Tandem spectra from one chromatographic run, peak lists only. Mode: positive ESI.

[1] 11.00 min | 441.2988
441.296 (100), 439.506 (74), 438.502 (72), 439.373 (11), 214.246 (6), 237.830 (5), 160.881 (5), 438.392 (5), 430.655 (5), 92.901 (4)

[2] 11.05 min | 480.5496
480.547 (100), 441.295 (14), 442.284 (10), 184.884 (8), 228.234 (8), 256.166 (7), 447.793 (7), 442.088 (7), 465.244 (6), 338.048 (6)

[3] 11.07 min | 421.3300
421.329 (100), 281.175 (21), 282.175 (8), 149.025 (8), 419.319 (6), 177.087 (5), 364.304 (5), 149.854 (4), 389.213 (4), 221.054 (4)

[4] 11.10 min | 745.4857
709.379 (100), 321.171 (27), 375.257 (27), 223.138 (19), 226.952 (16), 207.101 (16), 322.172 (15), 275.171 (10), 710.384 (9), 369.233 (9)

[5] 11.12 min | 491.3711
489.390 (100), 491.371 (88), 236.115 (29), 184.133 (26), 407.046 (24), 489.476 (24), 237.116 (23), 318.783 (22), 489.444 (22), 236.237 (21)

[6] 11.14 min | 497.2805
494.564 (100), 495.565 (40), 226.950 (29), 495.338 (22), 497.280 (16), 455.317 (12), 266.821 (10), 158.968 (9), 203.104 (9), 455.349 (9)

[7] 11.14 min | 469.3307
469.329 (100), 466.536 (71), 467.534 (55), 467.482 (8), 402.329 (7), 379.326 (7), 382.982 (6), 216.854 (6), 352.996 (6), 428.254 (6)

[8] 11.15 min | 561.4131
561.409 (100), 559.387 (12), 559.200 (10), 221.240 (9), 203.114 (9), 335.225 (9), 338.194 (9), 433.300 (9), 351.222 (8), 559.305 (8)

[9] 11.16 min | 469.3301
469.329 (100), 467.538 (100), 466.535 (74), 467.350 (9), 91.024 (8), 387.182 (8), 112.114 (6), 149.095 (6), 322.815 (6), 116.055 (6)

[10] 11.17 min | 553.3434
497.278 (100), 498.278 (46), 441.218 (21), 442.222 (10), 497.043 (9), 499.289 (9), 551.352 (8), 374.282 (8), 494.369 (8), 316.177 (7)

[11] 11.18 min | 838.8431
565.244 (100), 503.244 (77), 566.248 (35), 226.949 (34), 521.256 (23), 362.929 (18), 702.852 (17), 158.965 (15), 492.201 (12), 566.890 (12)

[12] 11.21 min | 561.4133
561.412 (100), 559.390 (7), 351.217 (6), 129.075 (2), 372.194 (2), 131.093 (2), 165.115 (2), 535.520 (2), 559.276 (2), 120.084 (2)

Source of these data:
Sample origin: Cyanobacteria
MS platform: maXis
Study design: A collection of cyanobacterial samples (plate 31) analysed by LC-MS/MS on a maXis instrument for GNPS molecular networking. Runs are fractions or extracts of different cyanobacterial strains, with no designed comparison between conditions.
Method: maXis instrument
Project: Cyanobacterial collection Plate31
MassIVE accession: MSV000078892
